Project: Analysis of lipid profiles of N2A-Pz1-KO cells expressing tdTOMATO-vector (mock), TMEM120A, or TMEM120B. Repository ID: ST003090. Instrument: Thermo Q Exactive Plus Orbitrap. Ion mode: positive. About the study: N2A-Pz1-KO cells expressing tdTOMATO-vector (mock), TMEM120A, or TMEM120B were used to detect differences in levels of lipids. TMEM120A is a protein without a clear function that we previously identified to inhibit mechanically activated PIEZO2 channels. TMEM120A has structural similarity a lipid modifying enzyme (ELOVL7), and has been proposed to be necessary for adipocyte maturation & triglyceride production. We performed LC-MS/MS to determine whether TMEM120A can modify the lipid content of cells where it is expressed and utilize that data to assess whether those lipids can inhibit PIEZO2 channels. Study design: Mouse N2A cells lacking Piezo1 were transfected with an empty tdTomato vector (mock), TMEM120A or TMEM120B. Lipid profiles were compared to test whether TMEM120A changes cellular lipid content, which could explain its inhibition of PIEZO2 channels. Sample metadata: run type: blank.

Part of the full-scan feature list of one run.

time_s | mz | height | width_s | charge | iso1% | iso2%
923 | 531.468 | 1.6e4 | 6 | - | - | -
923 | 452.321 | 1.4e4 | 14 | - | - | -
924 | 543.455 | 3.8e4 | 248 | - | - | -
924 | 724.717 | 2.9e4 | 15 | - | - | -
924 | 683.746 | 2.0e4 | 12 | - | - | -
924 | 342.336 | 1.8e4 | 105 | - | - | -
924 | 465.295 | 1.7e4 | 48 | - | - | -
924 | 682.707 | 1.7e4 | 23 | - | - | -
924 | 388.253 | 1.6e4 | 4 | - | - | -
924 | 633.653 | 2.6e4 | 16 | - | - | -
924 | 619.638 | 2.1e4 | 30 | - | - | -
924 | 696.722 | 2.1e4 | 19 | - | - | -
924 | 348.274 | 1.4e4 | 11 | - | - | -
924 | 321.149 | 1.3e4 | 8 | - | - | -
924 | 491.340 | 1.3e4 | 6 | - | - | -
925 | 584.561 | 3.8e4 | 12 | - | - | -
925 | 826.712 | 1.9e4 | 16 | - | - | -
925 | 316.248 | 1.7e4 | 58 | - | - | -
925 | 507.550 | 1.7e4 | 21 | - | - | -
925 | 392.227 | 1.7e4 | 17 | - | - | -
925 | 534.962 | 1.6e4 | 24 | - | - | -
925 | 372.207 | 1.4e4 | 10 | - | - | -
925 | 354.248 | 1.4e4 | 9 | - | - | -
925 | 450.357 | 1.3e4 | 9 | - | - | -
925 | 509.504 | 5.3e4 | 14 | - | - | -
925 | 547.581 | 3.3e4 | 21 | 1 | 37 | -
925 | 694.706 | 2.0e4 | 23 | - | - | -
925 | 465.466 | 1.5e4 | 9 | - | - | -
927 | 381.282 | 4.7e4 | 344 | - | - | -
927 | 334.202 | 1.4e4 | 16 | - | - | -
927 | 684.649 | 1.8e4 | 12 | - | - | -
927 | 465.502 | 1.4e4 | 7 | - | - | -
928 | 698.628 | 2.4e4 | 13 | 1 | 53 | -
928 | 768.743 | 1.9e4 | 9 | - | - | -
928 | 738.732 | 1.8e4 | 15 | - | - | -
928 | 454.867 | 1.4e4 | 8 | - | - | -
928 | 358.258 | 1.3e4 | 4 | - | - | -
928 | 510.507 | 1.6e4 | 12 | - | - | -
928 | 610.968 | 1.4e4 | 5 | - | - | -
928 | 572.539 | 1.4e4 | 7 | - | - | -
929 | 451.487 | 2.0e4 | 18 | - | - | -
929 | 679.715 | 1.4e4 | 14 | - | - | -
929 | 650.680 | 2.4e4 | 29 | 1 | 53 | -
929 | 618.979 | 1.9e4 | 140 | - | - | -
929 | 380.222 | 1.6e4 | 17 | - | - | -
930 | 311.294 | 1.8e4 | 40 | - | - | -
930 | 340.269 | 1.5e4 | 3 | - | - | -
930 | 720.758 | 1.4e4 | 6 | - | - | -
930 | 389.215 | 1.3e4 | 4 | - | - | -
930 | 468.513 | 1.9e4 | 15 | - | - | -
931 | 567.914 | 3.4e4 | 11 | - | - | -
931 | 564.917 | 3.3e4 | 444 | - | - | -
931 | 496.508 | 2.7e4 | 13 | 1 | 39 | -
931 | 487.446 | 1.8e4 | 192 | - | - | -
931 | 600.556 | 4.2e4 | 15 | 1 | 37 | -
931 | 664.696 | 3.9e4 | 16 | - | - | -
931 | 344.227 | 2.3e4 | 42 | - | - | -
931 | 326.378 | 1.8e4 | 19 | - | - | -
931 | 372.256 | 1.5e4 | 30 | - | - | -
931 | 647.669 | 1.5e4 | 22 | - | - | -
932 | 750.638 | 2.5e4 | 11 | - | - | -
932 | 635.989 | 1.5e4 | 57 | - | - | -
932 | 358.310 | 1.4e4 | 35 | - | - | -
932 | 311.313 | 1.3e4 | 5 | - | - | -
932 | 561.596 | 3.2e4 | 14 | 1 | 39 | -
932 | 479.482 | 3.1e4 | 11 | - | - | -
932 | 678.711 | 2.3e4 | 18 | - | - | -
932 | 752.748 | 2.2e4 | 15 | - | - | -
932 | 329.247 | 1.3e4 | 17 | - | - | -
933 | 623.972 | 3.9e4 | 437 | - | - | -
933 | 748.790 | 1.6e4 | 16 | - | - | -
933 | 628.499 | 1.5e4 | 23 | - | - | -
933 | 521.163 | 1.5e4 | 21 | - | - | -
933 | 692.727 | 1.4e4 | 7 | - | - | -
933 | 751.642 | 1.8e4 | 9 | - | - | -
933 | 665.699 | 1.8e4 | 16 | - | - | -
933 | 738.659 | 1.6e4 | 12 | - | - | -
934 | 578.623 | 1.8e4 | 17 | - | - | -
934 | 310.201 | 1.3e4 | 8 | - | - | -
934 | 501.463 | 1.6e4 | 8 | - | - | -
935 | 736.631 | 4.8e4 | 11 | 1 | 31 | -
935 | 698.665 | 2.4e4 | 13 | 1 | 50 | -
935 | 523.528 | 2.4e4 | 13 | - | - | -
935 | 446.347 | 1.3e4 | 22 | - | - | -
935 | 708.722 | 2.0e4 | 18 | 1 | 59 | -
936 | 409.382 | 1.4e4 | 8 | - | - | -
936 | 399.236 | 1.3e4 | 3 | - | - | -
936 | 522.524 | 5.6e4 | 11 | - | - | -
936 | 383.330 | 2.7e4 | 36 | - | - | -
936 | 505.497 | 1.9e4 | 13 | - | - | -
936 | 842.707 | 1.5e4 | 10 | - | - | -
936 | 479.372 | 1.4e4 | 25 | - | - | -
936 | 358.258 | 1.4e4 | 10 | - | - | -
937 | 493.497 | 2.1e4 | 15 | - | - | -
938 | 508.004 | 1.6e4 | 11 | - | - | -
938 | 392.993 | 1.3e4 | 12 | - | - | -
938 | 567.915 | 3.4e4 | 8 | - | - | -
938 | 612.592 | 2.1e4 | 36 | - | - | -
938 | 710.774 | 1.5e4 | 11 | - | - | -
939 | 548.539 | 4.0e4 | 9 | 1 | 41 | -
939 | 536.035 | 1.5e4 | 2 | - | - | -
939 | 348.274 | 1.5e4 | 22 | - | - | -
939 | 454.867 | 1.4e4 | 8 | - | - | -
940 | 437.373 | 1.7e4 | 228 | - | - | -
940 | 595.657 | 1.6e4 | 12 | - | - | -
940 | 394.243 | 1.5e4 | 26 | - | - | -
940 | 510.524 | 2.6e4 | 13 | - | - | -
940 | 724.790 | 2.4e4 | 15 | - | - | -
941 | 727.663 | 1.4e4 | 12 | - | - | -
941 | 665.459 | 1.3e4 | 16 | - | - | -
941 | 594.654 | 3.2e4 | 14 | - | - | -
941 | 712.680 | 1.6e4 | 12 | - | - | -
941 | 679.037 | 1.5e4 | 13 | - | - | -
942 | 609.673 | 2.8e4 | 13 | - | - | -
942 | 764.675 | 1.9e4 | 11 | - | - | -
942 | 722.737 | 1.8e4 | 12 | - | - | -
942 | 725.793 | 1.5e4 | 10 | - | - | -
942 | 613.625 | 1.3e4 | 7 | - | - | -
942 | 589.627 | 2.5e4 | 22 | - | - | -
942 | 580.639 | 1.8e4 | 21 | - | - | -
942 | 478.446 | 1.6e4 | 21 | - | - | -
942 | 661.685 | 1.4e4 | 17 | - | - | -
943 | 536.539 | 4.2e4 | 13 | 1 | 32 | -
943 | 433.330 | 1.7e4 | 22 | - | - | -
943 | 675.700 | 1.4e4 | 6 | - | - | -
943 | 752.675 | 2.2e4 | 13 | - | - | -
943 | 532.347 | 1.3e4 | 6 | - | - | -
944 | 567.913 | 4.5e4 | 9 | - | - | -
944 | 491.340 | 1.4e4 | 13 | - | - | -
944 | 326.268 | 1.3e4 | 8 | - | - | -
944 | 574.555 | 1.5e4 | 8 | - | - | -
945 | 562.555 | 1.7e4 | 10 | - | - | -
945 | 738.769 | 1.5e4 | 12 | - | - | -
945 | 354.248 | 1.5e4 | 14 | - | - | -
945 | 790.691 | 1.5e4 | 10 | - | - | -
945 | 452.321 | 1.4e4 | 14 | - | - | -
945 | 356.315 | 1.4e4 | 4 | - | - | -
945 | 626.607 | 2.2e4 | 15 | - | - | -
945 | 442.337 | 1.6e4 | 40 | - | - | -
945 | 565.946 | 1.3e4 | 5 | - | - | -
946 | 496.545 | 3.3e4 | 11 | - | - | -
946 | 734.632 | 2.0e4 | 45 | - | - | -
946 | 434.420 | 1.3e4 | 4 | - | - | -
947 | 582.999 | 2.1e4 | 161 | - | - | -
947 | 479.518 | 2.1e4 | 16 | - | - | -
947 | 494.565 | 1.6e4 | 32 | - | - | -
947 | 532.347 | 1.5e4 | 21 | - | - | -
947 | 380.222 | 1.5e4 | 149 | - | - | -
947 | 449.020 | 1.4e4 | 51 | - | - | -
947 | 721.476 | 1.8e4 | 14 | - | - | -
947 | 316.284 | 1.5e4 | 35 | - | - | -
947 | 497.548 | 1.4e4 | 8 | - | - | -
947 | 501.500 | 1.4e4 | 11 | - | - | -
948 | 736.753 | 2.2e4 | 13 | - | - | -
948 | 640.623 | 1.7e4 | 17 | - | - | -
948 | 461.172 | 1.4e4 | 27 | - | - | -
948 | 372.207 | 1.3e4 | 10 | - | - | -
948 | 628.586 | 2.4e4 | 17 | - | - | -
948 | 536.035 | 1.3e4 | 17 | - | - | -
949 | 706.742 | 2.3e4 | 18 | 1 | 59 | -
949 | 538.538 | 1.8e4 | 16 | - | - | -
949 | 311.313 | 1.5e4 | 35 | - | - | -
949 | 778.691 | 2.6e4 | 12 | 1 | 64 | -
949 | 402.357 | 1.8e4 | 264 | - | - | -
950 | 726.696 | 1.7e4 | 12 | - | - | -
950 | 338.107 | 1.5e4 | 3 | - | - | -
950 | 597.014 | 5.2e4 | 439 | - | - | -
950 | 692.727 | 1.8e4 | 25 | - | - | -
950 | 824.769 | 1.8e4 | 13 | - | - | -
951 | 507.513 | 3.3e4 | 14 | 1 | 51 | -
951 | 870.738 | 2.2e4 | 13 | - | - | -
951 | 720.758 | 2.0e4 | 25 | - | - | -
951 | 575.612 | 1.7e4 | 24 | - | - | -
951 | 343.295 | 1.3e4 | 28 | - | - | -
951 | 524.540 | 5.3e4 | 12 | 1 | 40 | -
951 | 766.691 | 4.2e4 | 11 | - | - | -
951 | 529.494 | 1.6e4 | 9 | - | - | -
951 | 305.251 | 1.5e4 | 31 | - | - | -
952 | 533.529 | 4.5e4 | 12 | - | - | -
952 | 578.586 | 1.4e4 | 11 | - | - | -
952 | 315.252 | 1.3e4 | 16 | - | - | -
952 | 804.706 | 1.7e4 | 11 | - | - | -
952 | 302.196 | 1.6e4 | 36 | - | - | -
952 | 745.630 | 1.3e4 | 10 | - | - | -
952 | 311.294 | 1.3e4 | 13 | - | - | -
953 | 767.694 | 2.3e4 | 14 | - | - | -
953 | 340.269 | 1.4e4 | 32 | - | - | -
954 | 620.669 | 1.4e4 | 15 | - | - | -
954 | 981.278 | 1.4e4 | 4 | - | - | -
954 | 760.218 | 1.3e4 | 11 | - | - | -
954 | 555.510 | 3.3e4 | 12 | - | - | -
954 | 374.253 | 1.4e4 | 5 | - | - | -
955 | 766.836 | 2.1e4 | 15 | - | - | -
955 | 567.914 | 3.6e4 | 11 | - | - | -
955 | 603.643 | 2.5e4 | 17 | - | - | -
955 | 534.532 | 1.9e4 | 11 | - | - | -
955 | 604.647 | 1.7e4 | 8 | - | - | -
955 | 490.264 | 1.5e4 | 17 | - | - | -
956 | 372.165 | 1.4e4 | 16 | - | - | -
956 | 388.269 | 1.4e4 | 21 | - | - | -
